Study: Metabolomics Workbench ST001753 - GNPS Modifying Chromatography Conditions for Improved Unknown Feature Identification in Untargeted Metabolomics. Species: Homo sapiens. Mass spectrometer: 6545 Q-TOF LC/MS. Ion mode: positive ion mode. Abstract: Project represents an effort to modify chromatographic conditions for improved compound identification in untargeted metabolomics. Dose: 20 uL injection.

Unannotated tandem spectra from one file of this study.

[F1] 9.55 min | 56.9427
41.0391   11, 42.0337   7, 54.0415   6, 56.9421   100

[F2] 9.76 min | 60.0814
43.0187   3, 44.0502   100, 45.0577   25, 60.0813   15

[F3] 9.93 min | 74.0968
46.0663   100, 55.9350   9, 56.9348   28, 58.0291   4

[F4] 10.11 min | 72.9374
55.9348   96, 55.9563   7, 56.0491   3, 56.9363   4, 56.9653   15, 57.0579   4, 72.9374   100

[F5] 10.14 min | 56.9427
55.9348   100, 56.0500   32, 56.2120   1, 56.9426   36, 56.9652   55, 57.0232   1, 57.0521   4

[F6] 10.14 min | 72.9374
43.0001   4, 43.0169   4, 44.0504   13, 44.9924   5, 45.0552   4, 55.9349   86, 55.9564   5, 56.9650   13, 72.9373   100

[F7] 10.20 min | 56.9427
55.9347   100, 56.0499   18, 56.9343   4, 56.9423   34, 56.9648   34, 57.0531   1, 57.0609   1

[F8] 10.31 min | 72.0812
42.0336   5, 44.0503   100, 55.9340   11, 55.9564   17, 56.0496   3, 57.0575   27, 72.0825   15

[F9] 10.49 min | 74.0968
41.9594   42, 43.0177   12, 44.0498   8, 46.0293   28, 46.0647   64, 49.9880   37, 56.9350   100, 74.0965   69

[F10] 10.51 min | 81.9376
56.9659   100

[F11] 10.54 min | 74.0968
46.0663   100, 49.9869   95, 74.0965   73

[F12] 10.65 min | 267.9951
147.0118   33, 147.9829   23, 163.0063   100, 226.9684   11

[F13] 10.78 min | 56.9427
41.0384   14, 42.0335   7, 56.9424   100

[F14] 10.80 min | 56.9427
51.3306   3, 56.9426   100

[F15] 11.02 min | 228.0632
70.0668   30, 70.9570   21, 83.0825   40, 92.0595   18, 99.0794   30, 125.0720   41, 130.1585   6, 135.0660   19, 137.9848   7, 138.0360   31,
142.0096   9, 148.9860   48, 163.0046   26, 164.0087   100, 165.8710   48, 165.9005   6, 167.8572   33, 168.8627   13, 170.0166   80, 170.0639   5,
180.0671   26, 182.0625   7, 182.1263   7, 200.1286   9, 200.8500   7, 202.0150   23, 228.0619   61

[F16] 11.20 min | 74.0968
46.0270   21, 46.0656   100, 47.9522   9, 49.9896   41, 56.9321   4, 74.0961   38

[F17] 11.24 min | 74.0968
41.5090   5, 44.0498   8, 44.9784   9, 46.0662   100, 46.5094   11, 49.9882   9, 55.9341   17, 56.9357   10, 59.0711   17, 74.0969   41

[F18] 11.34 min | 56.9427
41.0385   7, 42.0336   6, 54.9373   3, 56.9424   100

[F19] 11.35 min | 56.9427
41.0383   3, 42.0336   3, 56.9422   100

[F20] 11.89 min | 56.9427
55.9347   100, 56.0500   29, 56.0823   1, 56.9426   30, 56.9649   22, 57.0519   1

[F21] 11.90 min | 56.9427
42.0342   13, 56.9425   100

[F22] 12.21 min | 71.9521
42.0348   37, 43.0413   10, 44.0500   56, 44.2065   2, 49.0443   2, 55.0538   56, 55.9342   7, 55.9577   3, 56.0489   4, 57.0576   25,
71.9520   100

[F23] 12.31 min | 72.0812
42.0332   9, 44.0503   100, 44.4663   6, 55.0545   34, 55.9356   14, 55.9565   16, 56.0497   7, 57.0572   25, 72.0814   13

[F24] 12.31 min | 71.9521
42.0337   14, 43.9524   5, 44.0132   3, 44.0502   100, 55.0552   20, 55.9342   3, 55.9568   14, 56.0496   11, 57.0579   22, 71.9522   61

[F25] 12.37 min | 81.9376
41.0379   100, 55.9365   37, 62.9648   24, 64.9694   52, 67.0424   31

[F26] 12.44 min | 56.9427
41.0269   5, 56.9425   100

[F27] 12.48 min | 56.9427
42.0348   8, 54.0347   2, 56.9423   100

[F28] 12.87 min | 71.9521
42.0344   31, 42.1086   3, 43.9545   11, 44.0498   53, 53.9648   2, 55.0554   35, 55.9345   15, 55.9582   19, 56.0495   15, 56.9098   3,
57.0581   29, 71.9526   100

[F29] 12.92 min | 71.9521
42.0342   42, 43.9521   8, 44.0501   100, 55.0555   15, 55.9556   11, 56.0496   27, 57.0571   33, 71.9521   66

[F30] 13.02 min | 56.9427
42.0343   12, 56.9428   100

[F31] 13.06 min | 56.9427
42.0343   7, 54.0336   3, 56.9424   100

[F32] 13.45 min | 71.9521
42.0333   10, 44.0502   100, 55.0548   10, 55.9348   13, 56.0495   48, 57.0584   36, 71.9522   71

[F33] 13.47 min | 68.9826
40.4936   95, 41.0394   65, 42.0348   100, 65.9649   44

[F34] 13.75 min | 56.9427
55.9528   100, 56.0677   28, 56.9601   22, 56.9836   19, 57.0126   1, 57.0710   6

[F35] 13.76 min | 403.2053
60.0742   7, 70.0846   15, 87.0760   16, 88.0598   8, 112.1085   17, 113.0940   7, 116.0934   6, 158.1149   25, 175.1424   100, 184.0955   9,
212.0910   11, 229.1169   16, 238.1073   5, 254.1481   6, 255.1325   9, 272.1592   23, 282.1444   11, 289.1849   11, 309.1437   8, 310.1382   6,
334.1372   6, 335.1233   11, 352.1463   29, 368.1884   16, 369.1745   26, 385.2185   5, 386.2004   72, 387.2022   7

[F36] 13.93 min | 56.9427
41.0266   2, 42.0341   6, 56.9420   100

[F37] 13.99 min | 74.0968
41.0396   86, 44.0503   100, 46.0668   91, 46.0918   5, 56.9353   40, 57.0448   28, 58.0307   75, 74.0979   89

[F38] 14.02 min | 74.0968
41.9586   47, 46.0661   100, 49.9881   64, 56.4477   5, 56.9351   56, 74.0975   11

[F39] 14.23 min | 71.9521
42.0337   7, 42.2042   3, 44.0502   100, 45.0544   6, 54.0341   17, 55.0543   46, 55.9346   16, 55.9571   32, 56.0498   32, 57.0579   48,
71.9514   84

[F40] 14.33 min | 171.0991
53.9468   9, 58.0654   17, 78.9505   29, 84.0159   52, 93.9731   73, 94.1171   19, 94.9728   47, 96.9344   51, 97.9377   100, 98.9347   35,
104.9546   18, 110.0357   61, 122.9670   76, 125.9563   48, 127.9559   65, 132.9026   37, 137.9611   10, 171.0968   14

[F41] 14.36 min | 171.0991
52.9401   25, 52.9485   41, 56.9640   17, 79.9514   27, 81.9697   6, 93.9729   15, 94.9430   44, 94.9749   16, 95.9727   34, 95.9955   3,
96.9350   15, 97.0615   8, 97.9377   100, 98.0458   21, 98.9634   31, 107.9746   71, 108.0158   4, 110.9680   20, 122.9687   7, 138.9644   43,
149.0830   11

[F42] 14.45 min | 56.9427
41.0273   5, 42.0349   10, 56.9427   100

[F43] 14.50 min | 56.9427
41.0261   4, 42.0335   4, 56.9424   100

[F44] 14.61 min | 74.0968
40.9873   18, 44.0506   100, 46.0659   92, 46.1560   9, 49.9865   7, 56.9321   10, 60.0443   43, 74.0937   23

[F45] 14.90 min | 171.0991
46.0658   29, 53.9476   81, 56.9631   29, 72.0816   33, 72.1006   4, 78.9496   17, 94.9732   21, 96.9375   81, 97.9365   50, 98.9339   6,
107.0843   23, 109.1002   30, 110.9757   30, 111.0072   3, 120.9520   9, 122.9705   100, 137.9727   11, 138.9838   10

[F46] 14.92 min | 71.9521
40.1252   3, 42.0337   36, 44.0498   95, 53.0385   11, 55.0548   72, 55.9336   28, 55.9570   27, 57.0576   24, 57.3131   3, 70.0660   4,
71.9517   100

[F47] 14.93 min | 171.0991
45.0342   17, 52.9481   13, 53.9390   14, 53.9471   11, 68.9412   11, 69.0702   20, 79.9516   11, 80.0480   10, 80.9493   10, 83.0845   7,
93.9741   70, 94.9601   26, 94.9760   15, 96.9369   7, 97.9386   100, 98.0819   12, 98.9609   20, 100.9366   15, 104.9589   9, 116.0592   8,
120.9510   18, 122.9654   23, 124.9665   18, 140.8941   8, 143.0068   14, 143.0682   8, 144.0515   10, 155.8591   19

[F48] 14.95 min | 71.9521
42.0335   16, 42.0433   13, 44.0501   100, 55.0552   8, 55.9347   16, 55.9561   8, 56.0491   11, 57.0576   35, 71.9523   79

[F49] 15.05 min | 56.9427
55.9346   100, 56.0498   23, 56.9427   36, 56.9649   22, 57.0536   3

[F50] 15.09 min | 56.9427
42.0354   9, 56.9427   100

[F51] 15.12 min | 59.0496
41.0390   25, 42.0347   12, 43.0180   100, 43.0362   15, 44.0251   30, 59.0491   26
